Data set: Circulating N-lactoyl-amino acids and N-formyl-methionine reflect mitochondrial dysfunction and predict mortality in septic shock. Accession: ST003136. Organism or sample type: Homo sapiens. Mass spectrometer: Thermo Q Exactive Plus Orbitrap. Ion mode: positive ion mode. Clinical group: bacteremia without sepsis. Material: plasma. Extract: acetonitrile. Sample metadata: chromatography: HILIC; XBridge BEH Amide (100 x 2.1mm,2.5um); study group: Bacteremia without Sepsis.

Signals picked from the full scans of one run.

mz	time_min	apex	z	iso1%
514.172	4.31	9.3e4	-	-
815.816	4.31	8.4e4	-	-
655.295	4.31	7.9e4	-	-
305.182	4.31	5.8e4	-	-
701.258	4.31	5.2e4	-	-
123.084	4.31	4.8e4	-	-
286.114	4.31	4.8e4	-	-
237.112	4.31	4.3e4	-	-
329.005	4.31	3.8e4	-	-
288.180	4.31	3.5e4	-	-
594.233	4.33	4.6e5	1	32
311.181	4.33	3.9e5	-	-
235.117	4.33	2.5e5	-	-
207.123	4.33	2.2e5	-	-
103.039	4.33	1.8e5	-	-
291.084	4.33	1.7e5	-	-
223.107	4.33	8.9e4	-	-
487.283	4.33	8.1e4	-	-
172.133	4.33	3.9e4	-	-
70.065	4.33	3.8e4	-	-
263.139	4.35	4.9e5	1	14
473.064	4.35	1.3e5	-	-
245.077	4.35	1.1e5	-	-
133.086	4.35	1.0e5	-	-
96.081	4.35	4.9e4	-	-
276.180	4.37	8.2e5	1	16
88.076	4.37	4.5e5	-	-
160.042	4.37	1.9e5	-	-
618.384	4.37	1.2e5	1	39
551.209	4.37	6.9e4	-	-
606.348	4.37	6.7e4	-	-
226.128	4.39	6.6e5	-	-
159.113	4.39	6.6e5	1	8
163.096	4.39	4.7e5	-	-
268.090	4.39	3.5e5	-	-
191.091	4.39	2.6e5	-	-
182.078	4.39	1.9e5	-	-
413.017	4.39	1.8e5	-	-
632.399	4.39	1.8e5	1	32
637.355	4.39	1.7e5	1	62
546.254	4.39	1.2e5	1	35
615.373	4.39	1.2e5	-	-
403.320	4.39	1.0e5	-	-
385.310	4.39	1.0e5	-	-
87.044	4.39	1.0e5	-	-
597.363	4.39	5.5e4	-	-
682.378	4.39	5.2e4	-	-
560.167	4.39	4.4e4	-	-
133.061	4.39	4.2e4	-	-
264.082	4.39	4.1e4	-	-
786.149	4.39	3.9e4	-	-
286.107	4.39	3.9e4	-	-
247.105	4.39	3.5e4	-	-
340.196	4.41	4.5e5	1	15
165.013	4.41	2.4e5	-	-
228.994	4.41	2.4e5	-	-
87.093	4.41	2.2e5	-	-
746.467	4.41	2.0e5	1	41
304.161	4.41	1.5e5	-	-
292.174	4.41	1.3e5	2	44
279.134	4.41	9.8e4	-	-
659.336	4.41	9.7e4	-	-
377.191	4.41	9.0e4	-	-
616.370	4.41	8.6e4	-	-
284.064	4.41	8.1e4	-	-
434.999	4.41	7.6e4	-	-
134.117	4.41	7.5e4	-	-
381.105	4.41	4.5e4	-	-
492.957	4.41	3.7e4	-	-
200.092	4.41	3.3e4	-	-
221.092	4.43	8.1e5	-	-
243.074	4.43	3.5e5	-	-
152.071	4.43	3.3e5	-	-
132.110	4.43	2.2e5	-	-
769.365	4.43	1.4e5	-	-
173.128	4.43	1.4e5	-	-
291.191	4.43	1.3e5	-	-
164.070	4.43	1.1e5	-	-
237.087	4.43	1.1e5	-	-
382.070	4.43	8.8e4	-	-
660.319	4.43	7.9e4	-	-
344.911	4.43	5.8e4	-	-
322.176	4.43	5.4e4	-	-
583.340	4.43	5.4e4	-	-
79.042	4.43	5.2e4	-	-
259.069	4.43	5.0e4	-	-
259.048	4.43	4.9e4	-	-
175.086	4.43	4.4e4	-	-
344.157	4.43	3.4e4	-	-
154.061	4.43	3.3e4	-	-
80.049	4.45	7.1e5	-	-
132.109	4.45	5.3e5	-	-
88.076	4.45	4.9e5	1	8
199.063	4.45	4.1e5	1	10
337.175	4.45	3.5e5	1	16
171.113	4.45	2.8e5	-	-
221.045	4.45	2.2e5	-	-
132.111	4.45	1.8e5	-	-
182.081	4.45	1.8e5	-	-
319.165	4.45	1.6e5	-	-
115.075	4.45	1.3e5	-	-
174.050	4.45	1.3e5	-	-
329.142	4.45	1.3e5	-	-
304.154	4.45	1.0e5	-	-
275.123	4.45	1.0e5	-	-
348.237	4.45	8.8e4	-	-
463.283	4.45	7.4e4	-	-
156.065	4.45	7.4e4	-	-
440.029	4.45	7.3e4	-	-
70.073	4.45	7.1e4	-	-
158.081	4.45	6.5e4	-	-
665.258	4.45	5.7e4	-	-
145.076	4.45	5.2e4	-	-
192.039	4.45	5.2e4	-	-
210.079	4.45	5.1e4	-	-
299.139	4.45	4.9e4	-	-
231.133	4.45	4.9e4	-	-
274.165	4.45	4.7e4	-	-
450.259	4.45	4.3e4	-	-
265.056	4.45	4.3e4	-	-
75.031	4.45	3.5e4	-	-
128.932	4.45	3.2e4	-	-
132.098	4.47	7.3e5	-	-
122.081	4.47	7.1e5	-	-
80.948	4.47	4.1e5	-	-
220.108	4.47	2.2e5	1	16
234.024	4.47	1.8e5	-	-
188.128	4.47	1.4e5	-	-
152.068	4.47	1.2e5	-	-
194.079	4.47	1.2e5	-	-
82.065	4.47	1.0e5	-	-
291.983	4.47	9.5e4	-	-
236.021	4.47	5.8e4	-	-
97.065	4.47	5.6e4	-	-
293.980	4.47	5.3e4	-	-
811.602	4.47	4.7e4	-	-
785.585	4.47	4.7e4	-	-
473.358	4.47	4.7e4	-	-
314.148	4.47	4.2e4	-	-
127.050	4.47	3.9e4	-	-
111.092	4.47	3.6e4	-	-
157.974	4.47	3.6e4	-	-
162.112	4.49	8.1e5	1	7
192.123	4.49	4.9e5	1	9
353.191	4.49	2.9e5	-	-
228.177	4.49	1.8e5	-	-
237.183	4.49	1.7e5	-	-
89.035	4.49	5.6e4	-	-
282.190	4.49	4.1e4	-	-
151.084	4.49	3.8e4	-	-
348.053	4.49	3.8e4	-	-
274.201	4.49	3.7e4	-	-
312.155	4.49	3.5e4	-	-
203.081	4.49	3.3e4	-	-
204.086	4.51	8.3e5	1	9
260.053	4.51	6.0e5	1	10
162.076	4.51	4.6e5	-	-
186.076	4.51	3.4e5	-	-
175.057	4.51	3.3e5	-	-
128.070	4.51	3.2e5	-	-
206.040	4.51	3.0e5	-	-
138.055	4.51	2.9e5	-	-
129.102	4.51	2.8e5	-	-
592.368	4.51	1.5e5	-	-
99.066	4.51	7.7e4	-	-
200.997	4.51	6.4e4	-	-
302.037	4.51	6.0e4	-	-
415.114	4.51	6.0e4	-	-
327.983	4.51	4.5e4	-	-
170.092	4.51	4.1e4	-	-
132.066	4.53	7.2e5	-	-
187.057	4.53	6.1e5	-	-
184.058	4.53	5.4e5	-	-
230.138	4.53	4.8e5	-	-
168.063	4.53	4.6e5	-	-
165.076	4.53	2.2e5	-	-
150.051	4.53	1.8e5	-	-
182.102	4.53	1.6e5	-	-
170.117	4.53	1.4e5	-	-
104.102	4.53	1.3e5	-	-
147.022	4.53	1.2e5	-	-
359.124	4.53	1.2e5	-	-
126.055	4.53	1.1e5	-	-
72.044	4.53	1.0e5	-	-
90.055	4.53	1.0e5	-	-
188.049	4.53	1.0e5	-	-
540.175	4.53	7.4e4	-	-
98.060	4.53	6.1e4	-	-
76.039	4.53	5.1e4	-	-
279.031	4.53	5.1e4	-	-
183.076	4.53	4.7e4	-	-
161.071	4.53	4.3e4	-	-
501.198	4.53	4.3e4	-	-
199.180	4.53	4.1e4	-	-
229.155	4.53	3.8e4	-	-
131.081	4.53	3.7e4	-	-
121.040	4.53	3.6e4	-	-
235.071	4.53	3.4e4	-	-
158.117	4.55	7.9e5	1	8
102.055	4.55	7.2e5	1	4
222.097	4.55	5.4e5	1	12
102.037	4.55	3.0e5	-	-
144.065	4.55	2.8e5	-	-
154.047	4.55	2.5e5	-	-
204.044	4.55	2.2e5	-	-
333.046	4.55	1.2e5	-	-
243.139	4.55	1.1e5	-	-
222.155	4.55	9.6e4	-	-
220.151	4.55	9.0e4	-	-
134.031	4.55	8.8e4	-	-
189.123	4.55	8.4e4	-	-
219.972	4.55	7.9e4	-	-
159.065	4.55	5.9e4	-	-
176.029	4.55	5.8e4	-	-
281.182	4.55	5.6e4	-	-
302.196	4.55	4.9e4	-	-
188.035	4.55	4.9e4	-	-
240.120	4.55	4.8e4	-	-
309.939	4.55	4.4e4	-	-
141.041	4.55	3.9e4	-	-
105.051	4.55	3.7e4	-	-
217.118	4.55	3.2e4	-	-
194.022	4.57	7.5e5	-	-
122.081	4.57	5.7e5	-	-
85.028	4.57	3.0e5	-	-
87.026	4.57	2.5e5	-	-
200.128	4.57	2.5e5	-	-
151.058	4.57	2.0e5	-	-
151.055	4.57	1.2e5	-	-
163.053	4.57	1.1e5	-	-
430.161	4.57	1.0e5	-	-
234.087	4.57	6.9e4	-	-
147.117	4.57	5.6e4	-	-
196.018	4.57	4.4e4	-	-
209.996	4.57	4.3e4	-	-
408.098	4.57	3.8e4	-	-
105.037	4.57	3.7e4	-	-
80.049	4.59	4.7e5	-	-
228.117	4.59	3.2e5	-	-
246.095	4.59	2.3e5	-	-
148.114	4.59	2.0e5	-	-
306.001	4.59	1.3e5	-	-
685.231	4.59	1.1e5	-	-
224.113	4.59	9.0e4	-	-
433.070	4.59	7.8e4	-	-
284.020	4.59	5.6e4	-	-
74.023	4.59	5.5e4	-	-
147.076	4.59	4.8e4	-	-
110.060	4.59	4.4e4	-	-
366.094	4.59	3.7e4	-	-
262.038	4.61	3.0e5	-	-
251.980	4.61	1.8e5	-	-
581.147	4.61	1.6e5	-	-
602.126	4.61	1.2e5	-	-
560.166	4.61	7.9e4	-	-
365.055	4.61	6.7e4	-	-
195.113	4.61	6.5e4	-	-
338.236	4.63	2.9e5	-	-
372.103	4.63	6.6e4	-	-
273.121	4.65	6.2e5	-	-
260.149	4.65	5.3e5	1	14
334.159	4.65	3.0e5	-	-
128.953	4.65	2.5e5	-	-
356.140	4.65	2.0e5	-	-
283.162	4.65	1.2e5	-	-
247.201	4.65	1.1e5	-	-
106.065	4.65	1.1e5	-	-
367.149	4.65	7.8e4	-	-
249.180	4.67	6.3e5	-	-
580.144	4.67	5.8e5	-	-
328.138	4.67	5.1e5	1	17
595.285	4.67	4.3e5	1	29
104.103	4.67	4.3e5	-	-
236.162	4.67	4.1e5	-	-
565.275	4.67	3.8e5	1	29
553.206	4.67	3.8e5	1	30
350.120	4.67	3.1e5	1	17
317.055	4.67	1.8e5	-	-
574.136	4.67	1.8e5	-	-
281.198	4.67	1.1e5	-	-
596.117	4.67	1.1e5	-	-
492.191	4.67	9.4e4	-	-
258.144	4.67	9.4e4	-	-
96.922	4.67	9.3e4	-	-
107.967	4.67	8.2e4	-	-
474.180	4.67	7.1e4	-	-
73.088	4.67	6.9e4	-	-
95.024	4.67	4.6e4	-	-
176.091	4.67	4.5e4	-	-
333.155	4.67	4.3e4	-	-
317.207	4.69	1.7e5	-	-
478.206	4.69	1.2e5	-	-
104.141	4.69	9.0e4	-	-
767.347	4.69	6.8e4	-	-
693.360	4.69	6.4e4	-	-
245.037	4.69	4.5e4	-	-
190.107	4.71	8.3e5	-	-
565.170	4.71	5.3e5	-	-
98.096	4.71	3.2e5	-	-
548.144	4.71	2.9e5	-	-
201.983	4.71	1.7e5	-	-
449.005	4.71	1.7e5	-	-
448.196	4.71	1.6e5	1	31
490.989	4.71	1.5e5	-	-
129.102	4.71	1.4e5	-	-
130.159	4.71	6.8e4	-	-
73.076	4.71	6.5e4	-	-
160.042	4.71	6.1e4	-	-
178.086	4.73	6.7e5	1	10
570.125	4.73	3.7e5	1	24
177.134	4.73	2.6e5	-	-
202.155	4.73	1.2e5	-	-
104.091	4.73	5.0e4	-	-
389.131	4.73	3.4e4	-	-
104.113	4.75	2.0e5	-	-
104.099	4.75	1.9e5	-	-
104.114	4.75	1.2e5	-	-
616.070	4.75	9.1e4	-	-
260.053	4.75	4.6e4	-	-
636.087	4.75	4.4e4	-	-
307.026	4.77	5.0e5	-	-
427.023	4.77	4.1e5	-	-
226.045	4.77	2.8e5	1	14
126.066	4.77	2.6e5	-	-
258.108	4.77	2.3e5	-	-
495.074	4.77	1.7e5	-	-
293.056	4.77	1.7e5	-	-
306.029	4.77	1.3e5	-	-
843.073	4.77	1.1e5	-	-
323.000	4.77	8.9e4	-	-
271.074	4.77	8.8e4	-	-
494.078	4.77	7.8e4	-	-
385.003	4.77	5.3e4	-	-
815.082	4.77	5.0e4	-	-
223.107	4.77	4.5e4	-	-
359.134	4.77	3.4e4	-	-
95.049	4.79	8.0e5	1	7
228.010	4.79	6.3e5	-	-
433.031	4.79	5.0e5	1	13
204.063	4.79	4.5e5	-	-
118.065	4.79	4.3e5	1	11
380.094	4.79	3.5e5	-	-
121.065	4.79	2.9e5	-	-
799.109	4.79	2.8e5	1	29
183.078	4.79	2.6e5	-	-
349.072	4.79	2.3e5	-	-
243.984	4.79	2.0e5	-	-
539.186	4.79	1.8e5	-	-
107.049	4.79	1.8e5	-	-
348.068	4.79	1.5e5	-	-
137.060	4.79	1.5e5	-	-
103.054	4.79	1.3e5	-	-
396.068	4.79	1.2e5	-	-
638.051	4.79	1.2e5	-	-
375.139	4.79	1.2e5	-	-
179.005	4.79	1.1e5	-	-
206.028	4.79	1.0e5	-	-
185.004	4.79	9.5e4	-	-
134.060	4.79	9.0e4	-	-
194.045	4.79	7.8e4	-	-
408.098	4.79	7.6e4	-	-
438.234	4.79	7.4e4	-	-
164.070	4.79	7.3e4	-	-
402.076	4.79	7.1e4	-	-
351.062	4.79	6.7e4	-	-
109.065	4.79	6.5e4	-	-
268.174	4.79	5.1e4	-	-
397.039	4.79	4.4e4	-	-
329.005	4.79	4.3e4	-	-
309.030	4.79	4.3e4	-	-
168.063	4.79	4.1e4	-	-
228.232	4.79	4.1e4	-	-
206.067	4.79	3.5e4	-	-
192.123	4.79	3.5e4	-	-
408.073	4.81	3.2e5	1	18
134.117	4.81	2.1e5	-	-
406.079	4.81	2.1e5	-	-
168.044	4.81	1.8e5	-	-
550.193	4.81	1.5e5	-	-
190.025	4.81	1.3e5	-	-
579.150	4.81	1.3e5	-	-
344.157	4.81	1.2e5	-	-
221.075	4.81	1.1e5	-	-
281.030	4.81	1.1e5	-	-
613.094	4.81	9.9e4	-	-
413.083	4.81	9.9e4	-	-
241.079	4.81	9.6e4	-	-
260.160	4.81	8.2e4	-	-
385.070	4.81	7.6e4	-	-
578.154	4.81	7.1e4	-	-
216.027	4.81	6.6e4	-	-
194.102	4.81	6.6e4	-	-
163.060	4.81	6.4e4	-	-
245.082	4.81	6.0e4	-	-
595.124	4.81	5.4e4	-	-
140.002	4.81	4.5e4	-	-
206.081	4.81	4.2e4	-	-
220.037	4.81	4.0e4	-	-
214.089	4.81	3.8e4	-	-
289.071	4.81	3.8e4	-	-
